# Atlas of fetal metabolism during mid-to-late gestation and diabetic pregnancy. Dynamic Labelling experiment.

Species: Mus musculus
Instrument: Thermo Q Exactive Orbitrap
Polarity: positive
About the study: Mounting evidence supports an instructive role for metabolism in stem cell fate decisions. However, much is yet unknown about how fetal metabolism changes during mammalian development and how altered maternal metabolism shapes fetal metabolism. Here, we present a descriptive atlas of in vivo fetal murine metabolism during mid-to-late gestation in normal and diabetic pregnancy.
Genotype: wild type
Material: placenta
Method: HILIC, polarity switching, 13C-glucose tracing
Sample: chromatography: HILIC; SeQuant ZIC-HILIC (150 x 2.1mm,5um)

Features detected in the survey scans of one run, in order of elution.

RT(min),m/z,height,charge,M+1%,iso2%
1.39,242.222,4.9e3,-,-,-
1.39,227.091,4.2e3,-,-,-
1.44,503.122,4.9e3,-,-,-
1.44,80.948,3.2e3,-,-,-
1.50,88.076,8.4e4,-,-,-
1.71,110.097,1.4e5,-,-,-
1.76,218.138,1.7e5,-,-,-
1.76,539.404,1.7e5,-,-,-
1.76,97.065,1.7e5,-,-,-
1.76,619.467,1.6e5,-,-,-
1.76,468.332,1.6e5,-,-,-
1.76,756.552,1.6e5,-,-,-
1.76,541.384,1.3e5,-,-,-
1.76,111.117,1.3e5,-,-,-
1.76,83.086,1.3e5,-,-,-
1.76,204.123,1.3e5,-,-,-
1.76,673.497,1.3e5,-,-,-
1.76,603.472,1.1e5,-,-,-
1.80,511.337,1.7e5,-,-,-
1.80,126.091,1.5e5,-,-,-
1.80,375.248,1.3e5,-,-,-
1.80,354.227,1.3e5,-,-,-
1.80,370.258,1.1e5,-,-,-
1.85,311.221,1.7e5,-,-,-
1.85,222.149,1.7e5,-,-,-
1.85,166.122,1.6e5,-,-,-
1.85,305.222,1.6e5,-,-,-
1.85,359.253,1.6e5,-,-,-
1.85,236.164,1.4e5,-,-,-
1.85,173.133,1.3e5,-,-,-
1.90,374.217,1.8e5,-,-,-
1.90,383.253,1.8e5,-,-,-
1.90,211.133,1.8e5,-,-,-
1.90,353.243,1.5e5,-,-,-
1.90,304.190,1.5e5,-,-,-
1.90,240.159,1.4e5,-,-,-
1.90,294.206,1.3e5,-,-,-
1.90,344.206,1.2e5,-,-,-
1.94,183.101,1.8e5,-,-,-
1.94,383.217,1.3e5,-,-,-
1.94,180.102,1.1e5,-,-,-
2.05,135.102,1.2e5,-,-,-
2.05,272.149,7.1e4,-,-,-
2.05,159.101,6.2e4,-,-,-
2.05,353.206,5.2e4,-,-,-
2.05,313.175,5.1e4,-,-,-
2.05,96.089,4.7e4,-,-,-
2.05,178.123,4.4e4,-,-,-
2.10,241.154,1.8e5,-,-,-
2.10,257.149,1.7e5,-,-,-
2.10,216.159,1.3e5,-,-,-
2.10,177.091,1.3e5,-,-,-
2.10,258.133,1.2e5,-,-,-
2.10,127.075,1.1e5,-,-,-
2.10,381.237,1.0e5,-,-,-
2.10,223.143,6.7e4,-,-,-
2.10,166.086,6.6e4,-,-,-
2.10,193.133,5.7e4,-,-,-
2.10,181.086,4.7e4,-,-,-
2.10,185.128,3.8e4,-,-,-
2.10,138.091,3.4e4,-,-,-
2.16,147.080,1.5e5,-,-,-
2.16,193.086,1.5e5,-,-,-
2.16,332.242,1.3e5,-,-,-
2.16,217.154,1.3e5,-,-,-
2.16,266.136,1.1e5,-,-,-
2.16,240.121,1.0e5,-,-,-
2.16,211.096,9.7e4,-,-,-
2.16,254.137,8.3e4,-,-,-
2.16,222.110,7.9e4,-,-,-
2.16,173.096,7.6e4,-,-,-
2.16,276.144,6.8e4,-,-,-
2.16,213.094,5.3e4,-,-,-
2.16,201.112,5.0e4,-,-,-
2.16,199.096,4.5e4,-,-,-
2.21,221.169,9.8e4,-,-,-
2.21,172.116,8.8e4,-,-,-
2.21,88.076,8.7e4,-,-,-
2.21,212.086,8.3e4,-,-,-
2.21,212.084,7.7e4,-,-,-
2.21,198.076,4.2e4,-,-,-
2.21,158.081,3.6e4,-,-,-
2.26,146.117,1.6e5,-,-,-
2.26,304.211,1.2e5,-,-,-
2.26,129.091,6.8e4,-,-,-
2.26,192.069,5.1e4,-,-,-
2.26,141.113,3.0e4,-,-,-
2.26,150.058,2.7e4,-,-,-
2.26,146.063,2.3e4,-,-,-
2.26,151.096,1.9e4,-,-,-
2.26,832.579,1.5e4,-,-,-
2.26,756.550,1.3e4,-,-,-
2.26,154.044,1.3e4,-,-,-
2.32,202.107,1.1e5,-,-,-
2.32,198.052,5.4e4,-,-,-
2.32,112.108,4.5e4,-,-,-
2.32,79.055,3.1e4,-,-,-
2.32,105.034,2.5e4,-,-,-
2.32,421.197,2.0e4,-,-,-
2.32,278.159,1.7e4,-,-,-
2.32,105.074,1.3e4,-,-,-
2.37,174.022,1.1e5,-,-,-
2.37,112.051,3.8e4,-,-,-
2.37,143.081,3.7e4,-,-,-
2.37,190.143,3.2e4,-,-,-
2.37,113.109,2.5e4,-,-,-
2.37,369.022,1.7e4,-,-,-
2.37,366.210,1.6e4,-,-,-
2.37,212.108,1.6e4,-,-,-
2.42,208.154,1.1e5,1,10,-
2.42,144.982,6.8e4,-,-,-
2.42,170.111,4.5e4,-,-,-
2.42,134.081,2.8e4,-,-,-
2.42,509.183,2.1e4,-,-,-
2.42,132.102,2.0e4,-,-,-
2.42,142.117,1.3e4,-,-,-
2.42,234.170,1.2e4,-,-,-
2.48,136.062,1.0e5,-,-,-
2.48,115.075,2.2e4,-,-,-
2.48,247.166,9.9e3,-,-,-
2.48,201.131,9.5e3,-,-,-
2.48,314.148,8.9e3,-,-,-
2.54,190.050,5.3e4,-,-,-
2.54,112.116,4.1e4,-,-,-
2.54,186.221,2.6e4,-,-,-
2.54,188.092,2.5e4,-,-,-
2.54,176.037,1.6e4,-,-,-
2.54,402.069,1.1e4,-,-,-
2.59,220.133,2.6e4,-,-,-
2.59,98.060,1.3e4,-,-,-
2.65,121.966,1.3e5,-,-,-
2.65,103.956,1.2e5,-,-,-
2.65,144.065,1.0e5,1,10,-
2.65,127.050,8.5e4,-,-,-
2.65,123.964,5.9e4,-,-,-
2.65,105.954,4.8e4,-,-,-
2.65,125.071,4.1e4,-,-,-
2.65,112.108,4.0e4,-,-,-
2.65,332.330,2.5e4,-,-,-
2.65,384.220,1.6e4,-,-,-
2.65,129.066,1.6e4,-,-,-
2.65,304.899,1.5e4,-,-,-
2.65,259.173,1.2e4,-,-,-
2.65,209.136,1.1e4,-,-,-
2.65,206.067,1.0e4,-,-,-
2.70,119.060,3.5e4,-,-,-
2.70,159.113,3.2e4,-,-,-
2.70,430.388,3.1e4,1,34,-
2.70,419.315,2.4e4,-,-,-
2.70,79.042,2.4e4,-,-,-
2.70,247.107,1.8e4,-,-,-
2.70,305.214,1.7e4,-,-,-
2.70,113.119,1.2e4,-,-,-
2.70,237.196,1.2e4,-,-,-
2.70,127.086,1.0e4,-,-,-
2.75,154.050,1.5e5,-,-,-
2.75,136.039,1.3e5,-,-,-
2.75,161.092,3.0e4,-,-,-
2.75,170.093,2.8e4,-,-,-
2.75,372.346,2.4e4,-,-,-
2.75,80.050,1.9e4,-,-,-
2.75,123.041,1.9e4,-,-,-
2.75,154.097,1.9e4,-,-,-
2.75,108.045,1.3e4,-,-,-
2.75,335.195,1.1e4,-,-,-
2.75,143.107,1.0e4,-,-,-
2.81,148.042,4.5e4,-,-,-
2.81,132.081,1.5e4,-,-,-
2.81,113.096,9.3e3,-,-,-
2.87,154.094,7.7e4,-,-,-
2.87,402.357,5.3e4,1,28,-
2.87,205.064,5.0e4,-,-,-
2.87,136.084,4.0e4,-,-,-
2.87,189.112,3.4e4,-,-,-
2.87,100.112,3.3e4,-,-,-
2.87,226.084,2.7e4,-,-,-
2.87,267.133,2.5e4,-,-,-
2.87,147.076,2.4e4,-,-,-
2.87,291.191,2.2e4,-,-,-
2.87,176.128,2.0e4,-,-,-
2.87,388.232,1.9e4,-,-,-
2.87,284.330,1.8e4,-,-,-
2.87,292.035,1.6e4,-,-,-
2.87,172.105,1.5e4,-,-,-
2.87,281.149,1.3e4,-,-,-
2.87,130.065,1.2e4,-,-,-
2.87,344.221,1.0e4,-,-,-
2.87,108.081,1.0e4,-,-,-
2.87,201.131,9.3e3,-,-,-
2.92,302.195,1.2e5,1,15,-
2.92,140.107,6.4e4,-,-,-
2.92,206.048,5.5e4,-,-,-
2.92,404.227,4.6e4,-,-,-
2.92,304.299,4.4e4,-,-,-
2.92,345.274,1.8e4,-,-,-
2.92,255.131,1.4e4,-,-,-
2.92,188.037,1.4e4,-,-,-
2.92,115.054,1.1e4,-,-,-
2.92,285.180,8.0e3,-,-,-
2.98,233.149,1.5e5,1,10,-
2.98,146.027,7.6e4,-,-,-
2.98,159.101,4.5e4,-,-,-
2.98,199.096,4.2e4,-,-,-
2.98,200.091,2.2e4,-,-,-
2.98,253.118,1.8e4,-,-,-
2.98,262.128,1.7e4,-,-,-
2.98,218.102,1.7e4,-,-,-
2.98,300.180,1.6e4,-,-,-
2.98,279.158,1.6e4,-,-,-
2.98,280.153,1.1e4,-,-,-
2.98,142.094,8.8e3,-,-,-
2.98,186.022,7.9e3,-,-,-
2.98,112.100,6.6e3,-,-,-
3.03,142.086,1.6e5,1,7,-
3.03,121.065,8.5e4,-,-,-
3.03,121.040,7.6e4,-,-,-
3.03,266.138,7.2e4,1,17,-
3.03,309.326,5.3e4,1,22,-
3.03,204.086,3.0e4,-,-,-
3.03,219.079,1.4e4,-,-,-
3.03,233.092,1.4e4,-,-,-
3.03,288.180,1.3e4,-,-,-
3.03,119.049,1.0e4,-,-,-
3.03,221.095,7.8e3,-,-,-
3.03,313.211,7.0e3,-,-,-
3.03,211.169,6.8e3,-,-,-
3.08,95.086,1.7e5,-,-,-
3.08,212.127,1.3e5,1,14,-
3.08,194.117,1.1e5,1,13,-
3.08,204.032,1.1e5,-,-,-
3.08,256.116,9.4e4,1,13,-
3.08,168.065,9.1e4,-,-,-
3.08,189.123,7.9e4,-,-,-
3.08,150.055,7.2e4,-,-,-
3.08,154.061,5.5e4,-,-,-
3.08,181.086,4.6e4,-,-,-
3.08,156.095,2.5e4,-,-,-
3.08,231.134,2.1e4,-,-,-
3.08,178.086,1.4e4,-,-,-
3.08,280.129,1.4e4,-,-,-
3.08,165.054,1.1e4,-,-,-
3.08,248.128,1.0e4,-,-,-
3.08,290.196,8.5e3,-,-,-
3.08,173.092,7.6e3,-,-,-
3.08,148.034,7.0e3,-,-,-
3.14,177.091,1.0e5,-,-,-
3.14,83.086,6.3e4,-,-,-
3.14,113.035,3.8e4,-,-,-
3.14,118.123,3.5e4,-,-,-
3.14,252.120,3.2e4,-,-,-
3.14,156.095,2.8e4,-,-,-
3.14,114.128,2.5e4,-,-,-
3.14,374.217,2.4e4,-,-,-
3.14,206.117,2.4e4,-,-,-
3.14,269.160,2.2e4,-,-,-
3.14,175.096,1.5e4,-,-,-
3.14,286.103,1.1e4,-,-,-
3.14,374.326,9.1e3,-,-,-
3.14,322.909,5.7e3,-,-,-
3.19,240.101,1.4e5,1,16,-
3.19,157.086,1.0e5,1,9,9
3.19,103.055,2.7e4,-,-,-
3.19,169.061,2.2e4,-,-,-
3.19,239.102,2.0e4,-,-,-
3.19,113.071,1.9e4,-,-,-
3.19,122.068,1.2e4,-,-,-
3.19,319.164,1.1e4,-,-,-
3.19,377.144,1.1e4,-,-,-
3.19,211.105,1.0e4,-,-,-
3.19,789.616,6.9e3,-,-,-
3.19,206.089,6.8e3,-,-,-
3.25,151.061,1.4e5,1,7,-
3.25,219.134,9.6e4,1,9,-
3.25,156.109,3.0e4,-,-,-
3.25,206.081,2.8e4,-,-,-
3.25,156.096,2.7e4,-,-,-
3.25,390.211,2.5e4,-,-,-
3.25,180.088,2.0e4,-,-,-
3.25,160.042,1.5e4,-,-,-
3.25,297.144,1.3e4,-,-,-
3.25,243.133,1.3e4,-,-,-
3.25,241.116,8.8e3,-,-,-
3.25,396.198,6.6e3,-,-,-
3.30,260.160,3.0e4,-,-,-
3.30,312.129,2.6e4,-,-,-
3.30,283.103,1.8e4,-,-,-
3.30,212.069,1.7e4,-,-,-
3.30,104.107,1.6e4,-,-,-
3.30,277.175,1.2e4,-,-,-
3.30,318.938,8.2e3,-,-,-
3.30,230.102,7.7e3,-,-,-
3.30,80.050,6.2e3,-,-,-
3.35,134.060,1.2e5,-,-,-
3.35,226.104,8.6e4,-,-,-
3.35,281.295,5.5e4,1,15,-
3.35,137.046,4.5e4,-,-,-
3.35,160.133,4.1e4,-,-,-
3.35,261.121,1.9e4,-,-,-
3.35,310.164,1.7e4,-,-,-
3.35,227.102,1.3e4,-,-,-
3.35,178.053,1.3e4,-,-,-
3.35,173.128,9.0e3,-,-,-
3.35,332.185,8.4e3,-,-,-
3.35,194.098,5.8e3,-,-,-
3.40,168.102,1.2e5,1,11,-
3.40,294.144,1.4e4,-,-,-
3.40,391.960,1.2e4,-,-,-
3.40,217.081,1.1e4,-,-,-
3.40,197.128,8.9e3,-,-,-
3.40,175.090,6.8e3,-,-,-
3.46,186.112,1.6e5,1,9,-
3.46,112.108,4.0e4,-,-,-
3.46,150.112,2.2e4,-,-,-
3.46,212.080,1.4e4,-,-,-
3.46,176.037,1.3e4,-,-,-
3.46,152.079,1.2e4,-,-,-
3.46,243.083,1.1e4,-,-,-
3.46,479.191,1.1e4,-,-,-
3.46,223.107,7.3e3,-,-,-
3.51,169.086,3.5e4,-,-,-
3.51,174.022,2.4e4,-,-,-
3.51,213.030,2.2e4,-,-,-
3.51,74.061,2.1e4,-,-,-
3.51,302.159,1.8e4,-,-,-
3.51,396.915,1.5e4,-,-,-
3.51,257.113,1.4e4,-,-,-
3.51,224.073,1.4e4,-,-,-
3.51,346.221,1.1e4,-,-,-
3.51,235.012,9.6e3,-,-,-
3.51,242.079,8.7e3,-,-,-
3.51,88.040,7.3e3,-,-,-
3.51,239.063,7.2e3,-,-,-
3.56,202.107,1.5e5,1,10,-
3.56,190.107,1.2e5,1,9,-
3.56,167.070,8.9e4,1,10,-
3.56,144.102,8.7e4,1,8,-
3.56,224.089,2.2e4,-,-,-
3.56,246.114,1.7e4,-,-,-
3.56,258.108,1.2e4,-,-,-
3.56,135.026,1.0e4,-,-,-
3.56,433.330,7.9e3,-,-,-
3.56,221.115,7.6e3,-,-,-
3.56,144.927,7.3e3,-,-,-
3.62,274.164,5.2e4,1,14,-
3.62,124.039,2.8e4,-,-,-
3.62,203.091,1.8e4,-,-,-
3.62,324.091,1.7e4,-,-,-
3.62,258.073,1.2e4,-,-,-
3.62,79.024,7.0e3,-,-,-
3.62,145.086,6.7e3,-,-,-
3.67,139.050,7.8e4,-,-,-
3.67,90.055,6.6e4,-,-,-
3.67,182.056,5.3e4,-,-,-
3.67,360.201,1.4e4,-,-,-
3.67,113.119,1.0e4,-,-,-
3.67,538.011,6.2e3,-,-,-
3.67,268.126,5.9e3,-,-,-
3.73,300.289,9.8e4,-,-,-
3.73,198.112,7.7e4,1,11,-
3.73,126.066,6.9e4,-,-,-
3.73,180.102,6.2e4,1,11,-
3.73,302.305,4.3e4,-,-,-
3.73,186.076,2.8e4,-,-,-
3.73,185.081,2.5e4,-,-,-
3.73,181.086,2.2e4,-,-,-
3.73,175.108,2.1e4,-,-,-
3.73,245.095,1.6e4,-,-,-
3.73,263.069,1.5e4,-,-,-
3.73,182.048,1.4e4,-,-,-
3.73,162.998,1.4e4,-,-,-
3.73,80.021,1.3e4,-,-,-
3.73,226.068,1.2e4,-,-,-
3.73,208.097,1.1e4,-,-,-
3.73,130.123,1.0e4,-,-,-
3.73,96.045,6.2e3,-,-,-
3.73,195.113,5.7e3,-,-,-
3.78,163.075,7.5e4,-,-,-
3.78,258.170,5.2e4,-,-,-
3.78,171.076,2.8e4,-,-,-
3.78,192.102,2.8e4,-,-,-
3.78,113.109,2.5e4,-,-,-
3.78,238.105,1.9e4,-,-,-
3.78,214.069,1.9e4,-,-,-
3.78,310.128,1.9e4,-,-,-
3.78,114.119,1.8e4,-,-,-
3.78,244.111,8.9e3,-,-,-
3.78,212.111,8.6e3,-,-,-
3.78,210.133,7.6e3,-,-,-
3.84,141.066,1.4e5,-,-,-
3.84,86.061,6.2e4,-,-,-
3.84,114.055,4.8e4,-,-,-
3.84,146.117,4.6e4,-,-,-
3.84,126.022,3.7e4,-,-,-
3.84,146.081,3.3e4,-,-,-
3.84,192.086,3.2e4,-,-,-
3.84,174.076,1.9e4,-,-,-
3.84,190.014,1.9e4,-,-,-
3.84,423.083,1.5e4,-,-,-
3.84,226.107,1.1e4,-,-,-
3.84,271.092,9.6e3,-,-,-
